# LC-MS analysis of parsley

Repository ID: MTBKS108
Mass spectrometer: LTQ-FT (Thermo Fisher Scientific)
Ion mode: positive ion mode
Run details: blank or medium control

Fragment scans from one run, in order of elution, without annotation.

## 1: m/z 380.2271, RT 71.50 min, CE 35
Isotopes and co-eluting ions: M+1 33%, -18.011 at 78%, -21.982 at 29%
362.157 (1000) / 363.034 (644) / 357.755 (304) /
164.999 (231) / 364.936 (220) / 290.073 (178) /
319.899 (172) / 285.931 (138) / 352.397 (137) /
296.240 (127) / 131.134 (114) / 338.855 (110) /
242.155 (99) / 349.117 (98) / 338.117 (81) /
184.167 (76) / 174.174 (65) / 329.234 (59) /
268.211 (59) / 318.211 (59) / 214.012 (53) /
212.040 (47) / 289.063 (42)

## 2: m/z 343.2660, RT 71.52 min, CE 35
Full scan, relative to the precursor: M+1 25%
325.240 (1000) / 307.240 (55)

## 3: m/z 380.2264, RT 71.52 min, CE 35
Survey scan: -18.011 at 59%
362.214 (1000) / 363.374 (215) / 338.293 (204) /
328.379 (143) / 322.399 (128) / 295.767 (107) /
188.008 (98) / 334.406 (96) / 272.191 (95) /
324.289 (94) / 357.144 (71) / 304.085 (70) /
253.200 (67) / 289.980 (66) / 305.045 (66) /
345.154 (60) / 323.251 (58) / 336.378 (49) /
137.121 (48) / 293.045 (35) / 339.182 (33) /
263.203 (32)

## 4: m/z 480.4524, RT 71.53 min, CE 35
462.246 (1000) / 463.149 (597) / 421.858 (295) /
439.041 (230) / 437.398 (202) / 323.295 (159) /
337.144 (154) / 305.284 (146) / 292.936 (144) /
335.414 (138) / 392.095 (138) / 181.181 (137) /
434.147 (135) / 466.210 (132) / 349.373 (129) /
300.848 (120) / 416.723 (118) / 423.232 (116) /
179.004 (112) / 378.912 (103) / 453.020 (89) /
248.847 (88) / 418.407 (86) / 213.148 (83) /
431.178 (81) / 445.038 (81) / 408.149 (78) /
432.187 (76)

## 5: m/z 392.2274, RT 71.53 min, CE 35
148.948 (1000) / 150.003 (489) / 278.915 (396) /
166.896 (372) / 374.323 (276) / 279.955 (241) /
375.178 (211) / 343.382 (138) / 361.010 (135) /
260.933 (123) / 356.280 (90) / 362.190 (84) /
250.960 (80) / 122.938 (78) / 351.052 (74) /
353.114 (61) / 262.088 (59) / 209.067 (59) /
125.040 (57) / 167.873 (55) / 283.214 (55) /
302.256 (54) / 357.165 (52) / 346.425 (49) /
291.133 (47) / 333.225 (43) / 317.262 (41) /
311.789 (40)

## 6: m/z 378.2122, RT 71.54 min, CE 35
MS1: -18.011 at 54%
360.274 (1000) / 360.989 (423) / 342.281 (187) /
182.988 (139) / 332.254 (109) / 369.087 (104) /
303.100 (90) / 284.297 (84) / 270.933 (81) /
288.773 (78) / 334.147 (68) / 185.153 (65) /
145.072 (63) / 370.021 (63) / 300.941 (61) /
216.887 (58) / 346.143 (56) / 139.015 (55) /
307.937 (46) / 130.964 (46) / 122.958 (44) /
295.983 (39) / 285.028 (39) / 209.911 (39) /
119.140 (37) / 120.920 (37) / 228.165 (37) /
263.092 (37)

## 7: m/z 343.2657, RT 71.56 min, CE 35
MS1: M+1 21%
325.238 (1000) / 307.216 (35)

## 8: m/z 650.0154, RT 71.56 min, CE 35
631.354 (1000) / 632.432 (601) / 268.977 (367) /
613.805 (254) / 591.269 (231) / 439.413 (221) /
459.433 (217) / 519.863 (201) / 587.294 (201) /
535.228 (197) / 402.868 (190) / 574.359 (187) /
604.255 (184) / 283.121 (179) / 214.048 (155) /
516.240 (145) / 521.267 (145) / 549.602 (128) /
498.176 (122) / 515.524 (122) / 547.366 (115) /
415.241 (112) / 393.190 (111) / 375.240 (98) /
335.224 (94) / 255.172 (94) / 433.530 (88) /
595.795 (87)

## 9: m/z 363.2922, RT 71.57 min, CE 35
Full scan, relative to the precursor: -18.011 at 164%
345.137 (1000) / 327.314 (233) / 317.057 (212) /
305.175 (175) / 301.081 (110) / 192.043 (88) /
319.197 (73) / 142.107 (71) / 249.171 (64) /
292.692 (59) / 321.693 (56) / 314.347 (56) /
261.313 (55) / 263.072 (43) / 223.136 (40) /
210.953 (39) / 303.255 (38) / 119.913 (37) /
218.858 (29) / 239.222 (29) / 194.011 (28) /
134.975 (27) / 306.220 (26) / 313.739 (25) /
291.951 (24) / 159.048 (24) / 189.877 (22) /
237.214 (22)

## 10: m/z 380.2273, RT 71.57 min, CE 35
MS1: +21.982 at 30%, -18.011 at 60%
362.307 (1000) / 363.350 (421) / 280.333 (164) /
338.199 (140) / 344.806 (109) / 306.253 (102) /
339.193 (101) / 370.765 (100) / 321.066 (98) /
322.132 (87) / 283.143 (83) / 356.289 (75) /
284.820 (65) / 207.077 (65) / 248.199 (63) /
197.137 (52) / 309.149 (52) / 263.268 (52) /
223.145 (49) / 198.239 (47) / 331.189 (47) /
267.174 (42) / 353.015 (35) / 111.095 (33) /
191.071 (33) / 112.979 (33) / 282.253 (33) /
305.232 (31)

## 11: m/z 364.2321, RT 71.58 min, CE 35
346.074 (1000) / 347.202 (691) / 332.224 (563) /
333.134 (414) / 306.231 (371) / 318.308 (306) /
166.948 (289) / 109.121 (206) / 304.309 (182) /
293.243 (170) / 224.072 (166) / 329.047 (166) /
262.063 (165) / 113.105 (152) / 168.122 (138) /
252.232 (128) / 206.262 (122) / 232.262 (122) /
279.145 (121) / 170.952 (115) / 246.085 (103) /
220.063 (96) / 336.391 (90) / 287.088 (85) /
169.886 (84) / 266.045 (84) / 191.241 (78) /
210.177 (78)

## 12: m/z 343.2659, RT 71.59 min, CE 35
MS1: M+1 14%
325.262 (1000) / 307.243 (40)

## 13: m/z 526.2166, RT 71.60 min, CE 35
509.381 (1000) / 296.329 (597) / 508.200 (547) /
466.469 (475) / 479.970 (461) / 454.297 (357) /
485.035 (346) / 490.953 (326) / 507.383 (308) /
467.296 (293) / 424.515 (247) / 228.025 (247) /
468.025 (246) / 440.910 (219) / 332.906 (209) /
517.942 (188) / 472.883 (173) / 481.573 (168) /
341.201 (166) / 490.006 (166) / 339.306 (159) /
407.420 (159) / 330.942 (158) / 309.100 (135) /
488.229 (129) / 428.164 (129) / 298.230 (124) /
352.084 (122)

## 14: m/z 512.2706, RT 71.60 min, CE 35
452.503 (1000) / 494.084 (999) / 476.955 (735) /
451.007 (380) / 471.226 (373) / 502.561 (357) /
460.829 (356) / 448.189 (285) / 494.929 (270) /
465.410 (200) / 394.403 (193) / 296.249 (184) /
353.228 (183) / 284.034 (177) / 325.043 (177) /
450.012 (171) / 406.764 (157) / 424.179 (157) /
467.474 (157) / 297.054 (143) / 475.939 (129) /
224.113 (123) / 227.968 (116) / 295.319 (104) /
230.896 (97) / 308.147 (97) / 439.232 (91) /
291.017 (90)

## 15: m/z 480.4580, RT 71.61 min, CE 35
463.228 (1000) / 462.445 (921) / 423.318 (595) /
428.424 (402) / 434.653 (251) / 264.271 (190) /
393.289 (147) / 419.443 (142) / 420.282 (129) /
408.447 (122) / 403.260 (117) / 366.218 (116) /
363.060 (114) / 394.383 (113) / 397.330 (100) /
409.194 (97) / 362.174 (94) / 395.280 (94) /
221.240 (84) / 401.305 (83) / 437.136 (82) /
337.411 (81) / 155.052 (80) / 346.233 (78) /
381.354 (77) / 438.131 (77) / 335.205 (74) /
322.194 (68)

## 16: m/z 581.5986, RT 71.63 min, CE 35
563.167 (1000) / 521.218 (316) / 393.739 (288) /
388.691 (244) / 509.543 (226) / 451.412 (221) /
407.496 (211) / 351.231 (202) / 439.218 (182) /
547.138 (182) / 447.327 (179) / 492.939 (159) /
207.065 (156) / 450.066 (155) / 347.319 (154) /
421.370 (147) / 461.899 (145) / 523.206 (134) /
293.126 (130) / 519.326 (127) / 399.258 (122) /
282.760 (111) / 225.028 (107) / 564.405 (86) /
521.923 (80) / 528.155 (77) / 384.335 (77) /
266.312 (76)

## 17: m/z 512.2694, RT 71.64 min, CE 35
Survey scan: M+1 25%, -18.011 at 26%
494.885 (1000) / 495.678 (627) / 406.301 (490) /
344.229 (449) / 395.193 (421) / 192.981 (411) /
471.086 (396) / 503.987 (387) / 397.436 (315) /
414.780 (315) / 367.411 (313) / 444.937 (289) /
436.034 (288) / 277.198 (277) / 405.443 (261) /
407.400 (260) / 458.935 (259) / 438.114 (256) /
426.671 (251) / 466.238 (246) / 355.160 (244) /
454.548 (225) / 435.133 (215) / 398.253 (200) /
392.330 (199) / 485.351 (179) / 265.213 (170) /
450.368 (164)

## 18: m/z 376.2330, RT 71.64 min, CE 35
358.343 (1000) / 359.195 (850) / 327.021 (511) /
309.019 (286) / 322.274 (286) / 123.130 (212) /
341.033 (202) / 262.140 (177) / 367.440 (172) /
209.135 (165) / 264.228 (160) / 340.083 (159) /
345.097 (156) / 318.107 (139) / 137.007 (131) /
260.947 (131) / 293.040 (121) / 216.094 (110) /
156.843 (100) / 260.116 (99) / 257.907 (95) /
330.380 (89) / 169.048 (85) / 213.084 (74) /
233.040 (74) / 275.160 (69) / 321.367 (68) /
191.236 (65)

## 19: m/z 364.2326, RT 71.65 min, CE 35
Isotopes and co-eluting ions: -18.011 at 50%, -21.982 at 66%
346.257 (1000) / 347.124 (169) / 341.867 (152) /
273.252 (146) / 287.905 (136) / 304.050 (101) /
250.134 (101) / 300.346 (100) / 328.688 (97) /
234.184 (95) / 163.210 (87) / 323.068 (77) /
262.321 (74) / 237.998 (70) / 140.947 (69) /
259.169 (65) / 322.051 (61) / 257.969 (61) /
182.929 (59) / 304.868 (58) / 331.953 (55) /
347.734 (55) / 239.929 (46) / 243.992 (46) /
307.359 (43) / 209.046 (40) / 201.036 (37) /
319.305 (34)

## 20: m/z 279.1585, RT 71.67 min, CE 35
204.814 (1000) / 235.015 (686) / 261.307 (453) /
192.972 (421) / 220.965 (377) / 262.845 (304) /
148.993 (297) / 233.065 (208) / 207.056 (180) /
243.089 (152) / 252.995 (149) / 200.997 (135) /
219.063 (116) / 237.183 (104) / 133.036 (91) /
123.117 (86) / 209.158 (81) / 237.910 (78) /
223.171 (77) / 135.176 (70) / 166.889 (67) /
93.112 (66) / 147.159 (58) / 224.944 (46) /
179.097 (41) / 91.056 (37) / 125.125 (36) /
187.238 (36)

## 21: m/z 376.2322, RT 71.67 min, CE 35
359.156 (1000) / 358.149 (909) / 341.148 (761) /
340.338 (627) / 327.176 (532) / 310.350 (250) /
254.871 (240) / 325.122 (196) / 345.253 (190) /
261.201 (147) / 165.175 (131) / 141.098 (130) /
283.828 (118) / 127.122 (118) / 334.740 (113) /
191.013 (110) / 192.895 (108) / 322.159 (107) /
347.267 (106) / 244.256 (105) / 243.144 (98) /
333.246 (98) / 271.011 (91) / 114.976 (91) /
149.185 (85) / 141.952 (81) / 332.001 (81) /
282.151 (78)

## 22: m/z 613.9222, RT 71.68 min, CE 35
409.309 (1000) / 595.270 (953) / 417.694 (834) /
480.584 (772) / 578.755 (738) / 597.152 (693) /
581.471 (604) / 553.454 (511) / 596.281 (492) /
311.213 (478) / 483.405 (413) / 507.363 (404) /
554.381 (362) / 355.176 (353) / 399.227 (351) /
421.008 (334) / 494.100 (314) / 593.356 (313) /
567.683 (308) / 425.448 (293) / 363.162 (293) /
437.309 (282) / 178.962 (281) / 465.126 (281) /
367.356 (272) / 451.521 (272) / 293.209 (270) /
555.632 (270)

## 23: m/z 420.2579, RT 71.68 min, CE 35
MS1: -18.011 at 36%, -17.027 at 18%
402.373 (1000) / 384.233 (603) / 389.029 (386) /
151.027 (231) / 361.373 (216) / 309.048 (197) /
385.069 (183) / 169.010 (182) / 122.963 (181) /
366.979 (179) / 165.199 (143) / 403.403 (141) /
134.919 (127) / 153.899 (127) / 360.673 (125) /
363.152 (124) / 149.897 (122) / 157.104 (119) /
141.033 (114) / 137.069 (111) / 289.122 (107) /
287.225 (106) / 293.253 (95) / 272.977 (93) /
346.411 (84) / 314.277 (80) / 379.187 (79) /
214.250 (76)

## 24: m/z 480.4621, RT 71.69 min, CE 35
462.114 (1000) / 463.298 (992) / 423.230 (472) /
442.253 (273) / 421.392 (207) / 228.034 (200) /
472.296 (176) / 261.202 (166) / 257.060 (161) /
450.932 (156) / 350.342 (139) / 309.929 (134) /
379.181 (133) / 444.964 (125) / 293.261 (120) /
267.149 (118) / 169.100 (109) / 241.214 (99) /
391.130 (99) / 419.294 (88) / 390.228 (84) /
266.206 (78) / 406.362 (75) / 223.211 (74) /
321.081 (71) / 420.357 (70) / 422.136 (70) /
334.878 (70)

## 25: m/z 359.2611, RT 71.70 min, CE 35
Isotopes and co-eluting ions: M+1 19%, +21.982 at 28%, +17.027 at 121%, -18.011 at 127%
341.256 (1000) / 313.280 (102) / 349.914 (101) /
265.212 (87) / 287.209 (46) / 342.145 (44) /
137.050 (39) / 251.148 (38) / 285.286 (33) /
135.078 (26) / 167.099 (23) / 170.865 (22)

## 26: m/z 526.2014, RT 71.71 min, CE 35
507.822 (1000) / 508.614 (536) / 509.421 (508) /
222.066 (361) / 484.923 (327) / 495.241 (322) /
282.232 (312) / 473.261 (300) / 462.531 (294) /
465.912 (237) / 292.126 (220) / 352.160 (213) /
368.015 (201) / 452.458 (199) / 393.197 (193) /
336.129 (185) / 250.138 (178) / 240.978 (176) /
324.298 (171) / 296.295 (164) / 199.151 (158) /
159.062 (158) / 320.271 (158) / 453.446 (157) /
338.264 (152) / 290.321 (151) / 353.081 (137) /
155.943 (137)

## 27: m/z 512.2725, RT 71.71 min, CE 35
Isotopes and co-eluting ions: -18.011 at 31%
495.291 (1000) / 494.283 (962) / 438.352 (461) /
477.094 (415) / 278.219 (412) / 384.241 (367) /
448.430 (332) / 463.223 (302) / 248.279 (295) /
254.227 (269) / 267.066 (235) / 467.351 (230) /
327.386 (221) / 451.442 (195) / 283.078 (180) /
468.100 (154) / 257.245 (146) / 427.275 (146) /
423.379 (144) / 167.910 (138) / 465.980 (138) /
223.097 (130) / 379.246 (129) / 444.487 (121) /
335.127 (121) / 314.072 (113) / 476.237 (113) /
412.325 (106)

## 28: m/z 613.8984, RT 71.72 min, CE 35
596.225 (1000) / 367.138 (352) / 560.862 (304) /
439.273 (294) / 253.274 (279) / 583.265 (277) /
535.569 (245) / 294.034 (241) / 325.091 (228) /
425.172 (224) / 553.547 (209) / 567.245 (201) /
426.363 (194) / 397.069 (189) / 249.292 (188) /
610.961 (188) / 383.149 (184) / 387.028 (179) /
594.834 (176) / 500.275 (168) / 331.263 (153) /
363.113 (148) / 525.556 (143) / 515.892 (139) /
346.247 (138) / 543.760 (138) / 349.318 (134) /
405.466 (132)

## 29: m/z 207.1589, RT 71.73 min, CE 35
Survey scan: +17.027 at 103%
151.054 (1000) / 133.049 (522) / 145.070 (318) /
89.020 (207) / 189.096 (67) / 149.067 (33) /
147.172 (29) / 123.096 (29) / 179.232 (24) /
100.885 (24)

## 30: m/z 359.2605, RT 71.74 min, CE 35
341.153 (1000) / 313.302 (168) / 323.203 (142) /
247.232 (84) / 271.210 (79) / 299.107 (78) /
265.293 (74) / 285.155 (54) / 211.241 (53) /
340.249 (43) / 251.256 (43) / 179.233 (32) /
327.046 (31) / 341.940 (27) / 315.282 (26) /
335.118 (25) / 273.336 (24) / 171.151 (23) /
163.099 (22)

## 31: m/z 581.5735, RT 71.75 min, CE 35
563.325 (1000) / 295.306 (764) / 293.260 (428) /
524.335 (422) / 535.828 (346) / 477.729 (321) /
394.989 (314) / 493.348 (296) / 292.060 (290) /
367.358 (289) / 395.979 (272) / 365.055 (265) /
515.363 (243) / 343.008 (232) / 423.120 (224) /
327.091 (220) / 393.281 (200) / 409.338 (192) /
501.549 (192) / 456.444 (187) / 275.208 (186) /
523.218 (186) / 479.322 (181) / 507.654 (176) /
251.018 (175) / 562.041 (174) / 449.394 (171) /
248.917 (171)

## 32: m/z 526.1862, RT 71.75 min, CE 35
490.481 (1000) / 476.976 (976) / 465.359 (828) /
507.452 (819) / 480.371 (619) / 503.014 (591) /
408.465 (553) / 491.318 (507) / 324.393 (408) /
266.010 (358) / 425.447 (355) / 489.681 (338) /
366.171 (317) / 322.046 (311) / 462.706 (306) /
478.716 (301) / 485.110 (292) / 396.023 (273) /
463.459 (262) / 467.324 (225) / 429.243 (221) /
440.330 (210) / 353.364 (200) / 363.069 (190) /
486.165 (190) / 372.007 (181) / 315.211 (178) /
394.168 (178)

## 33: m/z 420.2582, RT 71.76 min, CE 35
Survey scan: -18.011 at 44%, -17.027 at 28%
402.416 (1000) / 403.257 (607) / 384.446 (395) /
370.166 (282) / 151.124 (257) / 367.045 (251) /
389.103 (203) / 249.159 (201) / 271.302 (147) /
316.288 (142) / 371.069 (138) / 356.178 (137) /
206.997 (129) / 375.078 (120) / 294.059 (119) /
266.863 (115) / 373.117 (110) / 344.260 (103) /
265.272 (99) / 168.999 (93) / 378.260 (88) /
179.176 (85) / 306.345 (81) / 253.163 (69) /
283.102 (69) / 137.002 (69) / 207.864 (69) /
214.967 (65)

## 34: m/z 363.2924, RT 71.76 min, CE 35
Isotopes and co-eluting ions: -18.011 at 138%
345.178 (1000) / 275.269 (174) / 326.947 (138) /
335.325 (118) / 303.259 (98) / 321.713 (96) /
345.828 (89) / 204.896 (74) / 305.051 (72) /
310.119 (72) / 314.105 (70) / 265.024 (69) /
251.080 (64) / 240.235 (56) / 174.944 (55) /
319.381 (51) / 177.179 (49) / 223.990 (43) /
269.313 (36) / 320.820 (36) / 284.850 (33) /
172.087 (31) / 253.033 (30) / 325.236 (28) /
261.139 (26) / 156.927 (24) / 348.314 (24) /
320.156 (24)

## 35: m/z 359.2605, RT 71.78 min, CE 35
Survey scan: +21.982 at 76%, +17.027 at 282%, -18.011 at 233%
341.206 (1000) / 323.100 (99) / 271.279 (69) /
251.308 (58) / 313.205 (36) / 298.726 (36) /
328.178 (33) / 209.066 (31) / 265.219 (28) /
174.149 (27) / 108.998 (27) / 257.165 (24) /
149.131 (23) / 277.328 (23) / 194.932 (22) /
138.961 (21)

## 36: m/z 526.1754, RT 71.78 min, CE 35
508.035 (1000) / 468.096 (594) / 466.096 (509) /
508.952 (471) / 237.168 (349) / 338.270 (329) /
182.170 (251) / 322.348 (248) / 456.256 (241) /
460.216 (234) / 452.235 (216) / 465.322 (214) /
179.038 (171) / 364.335 (171) / 308.990 (165) /
323.258 (157) / 448.213 (155) / 369.418 (150) /
351.684 (131) / 481.799 (130) / 320.369 (130) /
269.135 (130) / 489.179 (125) / 311.221 (118) /
252.307 (113) / 397.310 (112) / 389.206 (110) /
423.166 (107)

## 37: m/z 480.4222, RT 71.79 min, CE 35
462.441 (1000) / 463.235 (703) / 420.304 (207) /
431.202 (186) / 436.524 (183) / 445.051 (182) /
435.356 (180) / 278.286 (158) / 421.017 (111) /
444.424 (98) / 427.326 (93) / 432.245 (91) /
365.282 (91) / 267.142 (86) / 292.031 (86) /
197.985 (82) / 331.345 (73) / 381.268 (70) /
276.297 (69) / 450.227 (65) / 268.071 (62) /
157.001 (60) / 162.857 (57) / 422.482 (55) /
379.407 (52) / 209.062 (50) / 369.137 (49) /
428.813 (47)

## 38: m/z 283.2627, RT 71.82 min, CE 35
265.239 (1000) / 247.218 (494) / 149.066 (302) /
95.002 (296) / 121.017 (234) / 109.070 (177) /
163.106 (127) / 267.009 (112) / 169.134 (96) /
134.955 (90) / 191.109 (89) / 96.909 (88) /
107.136 (85) / 225.139 (83) / 139.097 (77) /
195.206 (73) / 237.132 (70) / 177.086 (62) /
93.025 (57) / 262.775 (56) / 124.918 (51) /
110.972 (48) / 128.973 (46) / 223.252 (43) /
219.101 (41) / 155.006 (40) / 239.244 (36) /
167.034 (34)

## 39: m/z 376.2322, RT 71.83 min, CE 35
358.365 (1000) / 359.081 (927) / 334.354 (644) /
327.027 (217) / 299.312 (217) / 327.795 (190) /
295.351 (178) / 340.123 (164) / 313.131 (163) /
344.095 (153) / 242.228 (152) / 233.063 (144) /
163.099 (143) / 127.073 (140) / 342.182 (134) /
319.128 (133) / 330.295 (128) / 303.259 (124) /
345.397 (124) / 332.400 (120) / 284.158 (115) /
340.967 (109) / 249.249 (106) / 276.095 (101) /
207.028 (96) / 193.128 (90) / 208.965 (87) /
313.948 (82)

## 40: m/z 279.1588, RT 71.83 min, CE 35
204.990 (1000) / 234.968 (657) / 193.069 (646) /
201.126 (554) / 261.297 (539) / 221.039 (392) /
263.089 (236) / 243.285 (200) / 148.889 (182) /
207.102 (138) / 166.914 (111) / 169.216 (104) /
239.020 (94) / 265.101 (92) / 209.198 (86) /
122.989 (63) / 161.089 (63) / 219.268 (60) /
237.212 (58) / 139.070 (53) / 146.906 (51) /
162.871 (50) / 234.128 (44) / 224.990 (43) /
135.078 (42) / 121.148 (35) / 99.070 (34) /
220.110 (34)

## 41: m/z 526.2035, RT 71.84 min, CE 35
508.987 (1000) / 507.842 (508) / 490.419 (437) /
395.365 (371) / 480.172 (363) / 466.568 (316) /
509.838 (292) / 381.369 (276) / 221.180 (227) /
517.129 (220) / 409.385 (218) / 438.395 (213) /
481.401 (207) / 398.253 (201) / 253.052 (170) /
511.059 (168) / 450.667 (167) / 251.047 (166) /
279.223 (137) / 440.232 (131) / 451.749 (123) /
440.966 (111) / 443.866 (107) / 467.435 (106) /
266.143 (97) / 345.366 (91) / 321.153 (87) /
313.866 (87)

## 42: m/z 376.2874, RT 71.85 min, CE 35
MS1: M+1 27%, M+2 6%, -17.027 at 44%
340.914 (1000) / 359.231 (763) / 373.926 (392) /
345.024 (345) / 139.040 (309) / 327.373 (305) /
338.111 (285) / 278.959 (278) / 309.122 (244) /
333.141 (232) / 294.900 (225) / 237.204 (224) /
123.072 (223) / 113.084 (213) / 269.173 (204) /
135.022 (204) / 298.920 (196) / 293.355 (194) /
169.154 (187) / 312.746 (187) / 303.038 (179) /
193.055 (172) / 180.890 (135) / 302.149 (131) /
127.058 (120) / 144.841 (113) / 323.261 (112) /
339.660 (112)

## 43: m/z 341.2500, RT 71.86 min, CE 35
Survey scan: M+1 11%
323.308 (1000) / 247.286 (50) / 109.023 (34) /
135.047 (34) / 121.032 (29) / 149.134 (26) /
305.209 (23)

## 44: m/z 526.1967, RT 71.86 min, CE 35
490.028 (1000) / 509.130 (981) / 465.380 (967) /
289.866 (636) / 452.416 (485) / 518.350 (445) /
182.900 (424) / 345.229 (416) / 467.126 (389) /
279.284 (387) / 296.141 (386) / 480.163 (362) /
394.335 (352) / 451.271 (341) / 395.487 (340) /
463.339 (340) / 468.363 (336) / 409.336 (330) /
396.422 (326) / 302.351 (314) / 507.160 (308) /
225.214 (306) / 353.008 (301) / 497.286 (280) /
324.112 (279) / 436.438 (278) / 298.276 (268) /
347.272 (267)

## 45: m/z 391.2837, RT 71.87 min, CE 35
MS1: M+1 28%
148.945 (1000) / 374.349 (768) / 149.986 (614) /
375.174 (370) / 167.018 (364) / 279.946 (231) /
260.809 (148) / 334.063 (141) / 169.083 (133) /
343.172 (124) / 120.982 (112) / 170.960 (100) /
305.155 (89) / 383.467 (86) / 370.345 (83) /
365.074 (79) / 168.117 (77) / 351.058 (61) /
357.149 (59) / 278.311 (58) / 355.367 (52) /
113.036 (49) / 341.196 (48) / 170.022 (43) /
340.048 (39) / 253.206 (37) / 356.169 (35) /
211.157 (35)

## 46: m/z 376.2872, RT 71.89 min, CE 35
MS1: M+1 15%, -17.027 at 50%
359.339 (1000) / 341.154 (971) / 358.296 (858) /
327.081 (224) / 309.738 (216) / 219.145 (191) /
330.399 (175) / 197.054 (172) / 316.390 (171) /
299.261 (147) / 312.723 (144) / 118.058 (130) /
213.102 (130) / 306.112 (119) / 345.036 (111) /
183.017 (78) / 247.024 (78) / 318.254 (78) /
195.052 (74) / 285.107 (66) / 152.906 (66) /
310.974 (65) / 305.233 (62) / 151.117 (62) /
209.259 (62) / 169.043 (61) / 210.123 (58) /
273.291 (58)

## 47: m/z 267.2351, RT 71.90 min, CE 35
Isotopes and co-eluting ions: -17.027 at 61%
249.146 (1000) / 231.162 (375) / 169.001 (349) /
208.960 (303) / 123.018 (233) / 108.953 (186) /
178.985 (140) / 189.191 (129) / 221.277 (119) /
125.016 (114) / 136.941 (105) / 185.076 (104) /
165.071 (95) / 210.995 (93) / 153.087 (90) /
166.792 (82) / 170.977 (79) / 161.073 (77) /
139.063 (75) / 246.122 (74) / 82.999 (73) /
97.053 (70) / 197.131 (66) / 172.972 (65) /
205.127 (63) / 157.133 (62) / 234.955 (61) /
120.989 (60)

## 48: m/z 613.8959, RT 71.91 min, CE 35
593.341 (1000) / 595.813 (833) / 594.989 (547) /
307.287 (519) / 525.311 (492) / 581.615 (491) /
463.521 (478) / 539.411 (477) / 335.324 (469) /
441.352 (427) / 427.311 (423) / 423.238 (386) /
497.189 (379) / 379.411 (378) / 367.288 (356) /
281.300 (317) / 360.239 (304) / 325.114 (302) /
421.212 (298) / 409.293 (265) / 381.297 (259) /
553.498 (259) / 596.508 (253) / 382.151 (252) /
339.152 (220) / 530.995 (218) / 495.348 (216) /
237.938 (216)

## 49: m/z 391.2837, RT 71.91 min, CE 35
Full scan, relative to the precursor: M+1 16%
148.984 (1000) / 150.019 (439) / 374.339 (192) /
280.144 (166) / 166.919 (146) / 375.352 (145) /
333.133 (118) / 279.178 (96) / 167.972 (71) /
343.097 (56) / 260.268 (46) / 171.217 (46) /
341.150 (44) / 137.042 (44) / 338.322 (44) /
357.024 (43) / 115.142 (35) / 287.982 (33) /
356.100 (31) / 318.286 (31) / 244.264 (30) /
275.039 (29) / 304.357 (29) / 364.100 (28) /
301.243 (28) / 117.104 (28) / 150.842 (26) /
317.149 (24)

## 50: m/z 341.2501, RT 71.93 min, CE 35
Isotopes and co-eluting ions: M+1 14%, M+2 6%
323.312 (1000) / 247.209 (51) / 305.270 (35) /
135.044 (28) / 121.026 (28) / 187.074 (24)

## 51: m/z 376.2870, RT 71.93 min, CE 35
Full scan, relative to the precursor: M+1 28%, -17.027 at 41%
359.302 (1000) / 340.983 (734) / 358.134 (570) /
298.995 (144) / 293.234 (131) / 158.901 (113) /
315.953 (106) / 295.314 (100) / 236.918 (100) /
168.951 (88) / 331.322 (87) / 330.407 (86) /
109.091 (79) / 157.156 (78) / 259.316 (61) /
309.303 (60) / 192.948 (57) / 124.001 (54) /
112.851 (50) / 230.880 (43) / 261.217 (43) /
147.995 (36) / 256.180 (36) / 271.059 (36) /
274.292 (36) / 273.218 (29) / 314.210 (29)
